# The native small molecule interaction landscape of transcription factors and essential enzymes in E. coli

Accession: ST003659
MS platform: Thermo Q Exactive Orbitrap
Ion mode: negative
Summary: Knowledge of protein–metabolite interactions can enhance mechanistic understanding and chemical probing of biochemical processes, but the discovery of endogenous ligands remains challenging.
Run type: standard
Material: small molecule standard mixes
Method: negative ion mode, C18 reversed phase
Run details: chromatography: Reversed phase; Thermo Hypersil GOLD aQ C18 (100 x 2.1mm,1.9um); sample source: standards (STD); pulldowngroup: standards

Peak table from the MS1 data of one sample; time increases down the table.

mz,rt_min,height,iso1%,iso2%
295.189,5.97,8.7e4,-,-
685.062,5.97,8.6e4,-,-
567.845,5.97,8.5e4,-,-
459.121,5.97,7.9e4,-,-
844.736,5.97,4.8e4,-,-
601.096,5.99,7.0e4,-,-
199.097,5.99,4.0e4,-,-
932.710,6.02,6.8e4,-,-
199.133,6.02,5.4e4,-,-
155.070,6.02,3.9e4,-,-
728.780,6.04,1.0e5,-,-
577.802,6.04,1.0e5,-,-
439.378,6.04,9.0e4,-,-
309.910,6.04,8.5e4,-,-
912.715,6.04,7.8e4,-,-
793.760,6.04,7.7e4,-,-
371.872,6.04,7.3e4,-,-
453.358,6.04,6.6e4,-,-
277.217,6.04,5.4e4,-,-
383.353,6.05,1.1e5,-,-
653.759,6.05,5.3e4,-,-
327.290,6.05,4.9e4,-,-
640.774,6.05,4.7e4,-,-
454.860,6.07,9.3e4,-,-
809.769,6.07,8.7e4,-,-
379.321,6.07,8.0e4,-,-
511.293,6.07,7.8e4,-,-
663.802,6.07,7.7e4,-,-
656.750,6.07,7.1e4,-,-
456.834,6.07,6.7e4,-,-
367.013,6.07,6.2e4,-,-
504.859,6.07,5.2e4,-,-
650.769,6.07,4.8e4,-,-
955.705,6.08,6.8e4,-,-
715.749,6.08,6.1e4,-,-
185.117,6.08,4.7e4,-,-
586.815,6.10,9.6e4,-,-
307.910,6.10,9.2e4,-,-
612.771,6.10,9.0e4,-,-
850.748,6.10,8.1e4,-,-
297.878,6.10,6.3e4,-,-
369.913,6.10,6.1e4,-,-
295.888,6.10,5.2e4,-,-
714.781,6.10,4.5e4,-,-
539.829,6.10,4.4e4,-,-
225.112,6.10,4.2e4,-,-
383.316,6.12,7.9e4,-,-
499.871,6.12,7.0e4,-,-
590.841,6.12,6.7e4,-,-
489.270,6.12,5.2e4,-,-
417.039,6.12,4.1e4,-,-
490.857,6.13,1.1e5,-,-
894.736,6.13,7.5e4,-,-
513.132,6.13,6.4e4,-,-
298.878,6.13,5.5e4,-,-
449.326,6.13,4.7e4,-,-
383.279,6.13,4.4e4,-,-
375.275,6.15,1.1e5,-,-
383.175,6.15,1.0e5,-,-
566.825,6.15,9.7e4,-,-
437.363,6.15,9.1e4,-,-
748.797,6.15,8.9e4,-,-
470.837,6.15,7.1e4,-,-
745.764,6.15,6.3e4,-,-
427.200,6.15,4.6e4,-,-
826.747,6.17,9.4e4,-,-
516.875,6.17,7.9e4,-,-
786.771,6.17,7.5e4,-,-
441.126,6.17,6.6e4,-,-
858.739,6.17,5.5e4,-,-
546.815,6.18,6.5e4,-,-
551.853,6.18,5.3e4,-,-
456.377,6.18,4.6e4,-,-
598.817,6.20,4.8e4,-,-
448.345,6.20,4.5e4,-,-
763.779,6.21,9.3e4,-,-
341.269,6.21,6.6e4,-,-
454.840,6.21,4.8e4,-,-
556.799,6.23,7.2e4,-,-
580.860,6.23,6.9e4,-,-
752.748,6.23,6.7e4,-,-
427.342,6.23,4.8e4,-,-
375.202,6.23,4.5e4,-,-
522.806,6.25,6.5e4,-,-
367.013,6.25,5.9e4,-,-
646.832,6.25,4.9e4,-,-
417.212,6.25,4.8e4,-,-
631.090,6.26,1.0e5,-,-
555.805,6.26,8.3e4,-,-
453.395,6.26,8.2e4,-,-
279.894,6.26,4.6e4,-,-
617.841,6.28,9.7e4,-,-
457.316,6.28,9.3e4,-,-
584.819,6.28,9.2e4,-,-
282.901,6.28,7.3e4,-,-
834.715,6.28,6.9e4,-,-
670.764,6.28,6.7e4,-,-
628.808,6.28,5.9e4,-,-
737.775,6.28,5.7e4,-,-
800.721,6.28,5.6e4,-,-
